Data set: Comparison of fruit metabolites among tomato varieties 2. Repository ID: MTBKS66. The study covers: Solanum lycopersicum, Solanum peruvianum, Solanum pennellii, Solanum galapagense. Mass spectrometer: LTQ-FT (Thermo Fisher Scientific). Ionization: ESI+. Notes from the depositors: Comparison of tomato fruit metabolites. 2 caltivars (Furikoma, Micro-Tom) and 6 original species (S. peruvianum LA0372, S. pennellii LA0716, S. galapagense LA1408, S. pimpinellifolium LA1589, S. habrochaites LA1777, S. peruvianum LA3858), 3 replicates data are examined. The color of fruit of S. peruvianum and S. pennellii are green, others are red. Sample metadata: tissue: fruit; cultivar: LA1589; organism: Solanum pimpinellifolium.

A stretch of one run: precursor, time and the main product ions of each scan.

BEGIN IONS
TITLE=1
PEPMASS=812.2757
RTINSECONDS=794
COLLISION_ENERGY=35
308.1060 999
470.1357 52
488.0761 473
632.0571 92
650.1174 246
666.6422 165
679.9135 118
680.7145 435
681.4119 100
682.8013 41
723.1420 131
736.6736 252
737.3426 790
738.0543 215
788.9535 249
794.0903 127
794.9202 64
802.7426 68
END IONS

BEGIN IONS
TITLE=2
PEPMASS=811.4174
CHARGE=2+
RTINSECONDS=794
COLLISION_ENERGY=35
665.8100 44
666.5197 120
680.1950 361
680.9929 101
722.7988 95
723.4957 58
736.9160 999
738.0148 66
788.5690 227
793.7673 61
802.1243 49
1065.4373 42
1066.4573 48
1164.5542 67
1165.5150 159
1166.5552 41
1222.5117 73
END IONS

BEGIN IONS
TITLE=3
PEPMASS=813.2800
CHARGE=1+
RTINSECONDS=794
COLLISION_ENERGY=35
308.0883 999
309.1643 645
471.1271 45
487.9830 254
489.1124 432
631.9680 43
633.0833 133
650.1679 74
651.2230 290
680.6478 51
681.3301 49
682.0460 87
737.6566 121
738.6397 216
789.8488 43
END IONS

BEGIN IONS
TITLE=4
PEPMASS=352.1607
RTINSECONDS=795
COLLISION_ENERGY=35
144.1588 41
172.0238 203
188.0835 145
189.2374 123
190.1498 999
288.8346 41
305.9359 55
333.9954 265
342.9309 149
END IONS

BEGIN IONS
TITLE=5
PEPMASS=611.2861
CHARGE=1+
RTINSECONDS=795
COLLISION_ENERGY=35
195.0429 165
196.1558 110
236.2216 62
237.1988 51
366.2376 95
367.2493 128
368.3328 58
369.2663 97
370.1851 112
397.2612 450
398.2551 627
399.2353 842
436.2549 47
437.1794 116
438.2525 142
448.1846 219
449.2211 748
450.2092 999
579.1749 491
593.3869 75
594.2734 56
END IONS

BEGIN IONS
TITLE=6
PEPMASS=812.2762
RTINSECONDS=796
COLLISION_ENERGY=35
308.1077 999
470.1561 65
488.0454 420
632.1000 93
650.1691 209
666.9923 42
680.1459 120
680.8287 167
681.4496 68
723.6153 47
736.8452 193
737.5255 455
788.8791 77
794.2244 49
END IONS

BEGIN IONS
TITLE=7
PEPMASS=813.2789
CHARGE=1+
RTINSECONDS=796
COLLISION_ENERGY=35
308.0694 999
309.0743 518
470.1310 42
471.1106 41
488.0345 241
489.0007 411
633.1307 72
650.0399 70
651.2166 248
681.1763 45
738.2145 89
END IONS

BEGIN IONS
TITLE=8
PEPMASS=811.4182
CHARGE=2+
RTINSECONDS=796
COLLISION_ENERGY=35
666.1666 173
666.8788 60
680.1377 550
680.8083 149
681.4409 46
722.7166 157
723.4589 91
727.9193 92
736.4833 579
737.1115 999
788.2629 189
789.0214 98
793.7137 178
801.7183 42
995.3530 54
1065.5044 49
1066.4923 84
1164.5543 139
1165.5315 191
1166.5110 46
1221.5889 51
1222.5303 61
END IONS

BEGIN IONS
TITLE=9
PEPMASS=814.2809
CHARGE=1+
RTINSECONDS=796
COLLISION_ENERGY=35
308.1484 935
309.2184 527
310.1836 999
472.2137 57
488.0258 170
489.0821 236
489.9830 604
633.1878 67
634.1525 197
650.0452 56
651.4183 199
652.1982 300
685.0616 48
739.1647 45
END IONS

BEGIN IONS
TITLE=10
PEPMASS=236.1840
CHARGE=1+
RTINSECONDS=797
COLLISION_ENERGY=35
86.1165 999
166.1729 72
END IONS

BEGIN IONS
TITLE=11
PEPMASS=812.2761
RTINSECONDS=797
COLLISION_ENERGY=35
308.0704 999
488.0768 418
632.1718 97
650.0148 206
666.1200 45
666.9003 54
680.2716 121
680.9347 183
723.3442 55
737.1447 715
738.0424 97
789.0142 145
794.1752 44
802.6772 53
END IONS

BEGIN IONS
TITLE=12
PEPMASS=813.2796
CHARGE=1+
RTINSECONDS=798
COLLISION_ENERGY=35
308.1078 999
309.1212 472
487.9727 225
489.0056 403
632.0086 44
633.1081 121
650.2088 75
651.1366 234
680.6943 40
681.6528 43
737.6833 119
738.6085 85
END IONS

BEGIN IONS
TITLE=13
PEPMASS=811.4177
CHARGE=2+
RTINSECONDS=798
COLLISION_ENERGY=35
665.9488 56
666.6124 52
679.7763 114
680.5366 420
722.7420 107
723.4283 56
728.1725 52
736.8754 999
788.2781 127
788.9728 50
793.6648 71
1066.4905 59
1164.4501 79
1165.5553 132
1166.5010 43
1222.4821 72
END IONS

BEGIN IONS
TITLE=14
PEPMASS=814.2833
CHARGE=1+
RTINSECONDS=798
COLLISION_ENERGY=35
308.0786 882
309.1351 527
310.1888 999
472.1035 58
488.0576 268
489.0494 244
490.0722 545
633.2365 57
634.1329 181
649.9866 67
651.3679 126
652.0695 360
738.0894 54
END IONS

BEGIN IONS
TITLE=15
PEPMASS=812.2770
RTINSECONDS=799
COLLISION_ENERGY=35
308.0913 840
487.9555 354
632.0601 75
650.1361 169
665.9943 62
666.9794 131
680.1736 157
680.9709 435
681.9137 52
682.9969 48
722.6517 52
723.5657 126
736.6625 289
737.4720 999
738.4203 70
788.9905 267
794.1345 123
794.9512 43
802.6418 75
END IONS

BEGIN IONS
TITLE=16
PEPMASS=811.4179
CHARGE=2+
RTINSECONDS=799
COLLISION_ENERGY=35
666.5182 86
679.8079 95
680.4614 445
722.8035 105
723.4998 45
728.5164 42
736.9511 999
788.3435 129
789.1047 61
793.6035 88
1066.5527 64
1164.5264 58
1165.5551 145
1166.5513 59
1222.5427 81
END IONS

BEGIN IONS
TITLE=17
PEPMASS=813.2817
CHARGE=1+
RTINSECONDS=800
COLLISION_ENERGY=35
308.0763 999
309.0808 549
471.1699 50
487.9771 227
489.0352 378
632.9263 103
650.4683 100
651.2308 240
667.2571 53
667.9248 68
681.1016 213
681.9871 157
724.2606 87
736.8027 45
737.6387 338
738.5076 345
789.8019 106
795.0154 113
803.5875 57
END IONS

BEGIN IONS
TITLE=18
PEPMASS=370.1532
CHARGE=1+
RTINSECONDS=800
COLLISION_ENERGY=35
191.0485 231
208.0745 999
352.1389 50
END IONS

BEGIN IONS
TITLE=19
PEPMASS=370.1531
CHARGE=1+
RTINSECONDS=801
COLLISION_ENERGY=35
191.0029 242
208.0915 999
352.1010 42
END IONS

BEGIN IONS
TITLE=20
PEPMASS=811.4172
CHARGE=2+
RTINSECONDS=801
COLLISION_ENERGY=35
666.1766 113
666.9829 46
680.2067 520
680.9597 125
722.8055 123
723.5408 45
728.1417 57
736.7498 999
737.4874 324
788.5172 225
793.2336 48
793.9578 60
802.0496 42
1065.4500 43
1066.4268 96
1164.4766 59
1165.5500 193
1166.4855 65
1222.4529 75
END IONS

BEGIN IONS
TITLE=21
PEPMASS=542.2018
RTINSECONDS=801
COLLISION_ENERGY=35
234.1431 265
251.0829 579
305.2369 51
380.1062 999
413.0698 215
467.2048 44
END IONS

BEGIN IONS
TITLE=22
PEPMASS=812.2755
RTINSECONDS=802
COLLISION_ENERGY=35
308.1470 180
488.0165 60
666.9136 132
680.1635 196
680.9858 424
682.0652 41
723.0719 146
723.9785 40
736.2839 102
737.2880 999
738.0532 244
789.0923 244
793.7944 44
794.6323 73
802.7412 73
END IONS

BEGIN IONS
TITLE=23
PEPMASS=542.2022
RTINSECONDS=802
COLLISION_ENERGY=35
234.0738 263
251.1729 625
305.1859 50
380.1365 999
413.0720 208
END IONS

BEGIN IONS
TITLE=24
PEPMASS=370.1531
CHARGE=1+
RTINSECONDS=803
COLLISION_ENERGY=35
191.1222 234
208.0753 999
352.1052 44
END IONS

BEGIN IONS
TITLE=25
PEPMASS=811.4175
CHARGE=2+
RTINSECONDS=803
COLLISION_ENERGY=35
666.3094 136
679.9194 131
680.5418 400
722.9385 121
728.2907 59
736.9285 999
737.9935 46
788.4444 189
793.3645 47
794.1440 65
1066.5436 60
1164.5043 56
1165.4463 149
1166.4642 53
1222.5442 53
END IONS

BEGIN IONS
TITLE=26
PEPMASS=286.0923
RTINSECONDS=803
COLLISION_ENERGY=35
106.1339 54
109.0317 52
124.0177 498
127.1192 57
250.1729 999
268.0420 711
END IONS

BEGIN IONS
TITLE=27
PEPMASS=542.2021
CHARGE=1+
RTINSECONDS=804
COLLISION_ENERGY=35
234.0502 272
251.0729 555
305.2941 44
380.1102 999
413.0775 201
END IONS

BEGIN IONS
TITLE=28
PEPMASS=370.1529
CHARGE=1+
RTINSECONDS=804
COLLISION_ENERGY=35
191.1120 242
208.0776 999
352.1732 49
END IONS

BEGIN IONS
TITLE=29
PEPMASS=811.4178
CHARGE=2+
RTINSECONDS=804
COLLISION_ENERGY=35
666.1923 140
680.2322 548
680.9747 140
722.8018 115
736.7636 999
737.4868 389
788.5567 217
793.9731 73
802.0335 71
1066.4673 69
1164.4824 81
1165.5090 221
1222.4972 85
END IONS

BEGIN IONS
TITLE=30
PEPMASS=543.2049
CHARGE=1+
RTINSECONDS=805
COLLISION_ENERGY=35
234.1215 213
235.1808 156
251.0667 500
252.0723 362
306.2469 49
380.1259 516
381.0802 999
413.1362 125
414.0803 218
END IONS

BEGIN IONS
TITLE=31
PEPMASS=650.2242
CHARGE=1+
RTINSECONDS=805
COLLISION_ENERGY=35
308.1257 999
470.2173 70
488.0994 315
521.0849 45
END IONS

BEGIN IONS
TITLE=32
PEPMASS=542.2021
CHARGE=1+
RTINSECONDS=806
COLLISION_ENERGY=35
234.1763 280
251.0956 640
305.2091 41
380.1498 999
413.0798 224
END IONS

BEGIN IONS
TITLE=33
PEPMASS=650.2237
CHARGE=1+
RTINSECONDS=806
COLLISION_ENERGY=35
308.1455 999
470.0406 66
487.9786 364
END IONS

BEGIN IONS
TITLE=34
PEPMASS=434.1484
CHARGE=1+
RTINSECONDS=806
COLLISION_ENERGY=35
133.1731 107
135.0818 352
151.1580 278
179.0648 45
271.9393 373
284.1168 149
313.0757 999
END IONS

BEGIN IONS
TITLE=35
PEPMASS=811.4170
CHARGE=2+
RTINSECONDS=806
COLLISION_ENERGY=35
666.1954 141
666.9329 81
680.2647 616
681.0066 204
722.8707 132
723.6009 48
727.9500 49
736.7670 999
737.4649 365
788.5469 292
793.6862 125
994.4520 43
995.3290 55
1065.4307 56
1066.4070 75
1164.6606 112
1165.5963 201
1166.5110 52
1222.5946 95
END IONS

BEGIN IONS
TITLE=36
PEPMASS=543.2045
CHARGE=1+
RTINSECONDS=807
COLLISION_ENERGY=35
234.0798 227
235.1274 162
251.1042 458
252.1715 358
306.2002 41
380.1232 493
381.0915 999
413.1006 108
414.0287 226
END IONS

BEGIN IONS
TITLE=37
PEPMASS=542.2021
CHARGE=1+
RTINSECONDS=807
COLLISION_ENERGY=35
234.0462 257
251.0999 608
305.2053 47
380.1179 999
413.1618 256
END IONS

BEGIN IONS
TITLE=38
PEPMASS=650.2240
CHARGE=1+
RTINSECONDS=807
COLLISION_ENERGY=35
308.0874 999
470.0461 65
488.0123 351
END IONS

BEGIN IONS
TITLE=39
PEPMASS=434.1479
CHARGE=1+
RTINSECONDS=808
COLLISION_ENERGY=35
133.1405 136
135.0840 359
151.0592 292
179.1186 79
271.9452 367
284.1223 192
308.1549 55
312.9995 999
END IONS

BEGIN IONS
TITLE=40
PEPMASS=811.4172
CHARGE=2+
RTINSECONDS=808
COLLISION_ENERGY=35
666.2438 167
666.9821 51
680.1758 509
680.9325 170
722.9434 200
728.3904 60
736.7800 999
737.4727 337
788.3354 138
788.9729 135
793.6795 137
995.4932 56
1065.4941 55
1066.4514 87
1164.4662 82
1165.5980 193
1166.6885 48
1221.7041 54
1222.5505 87
END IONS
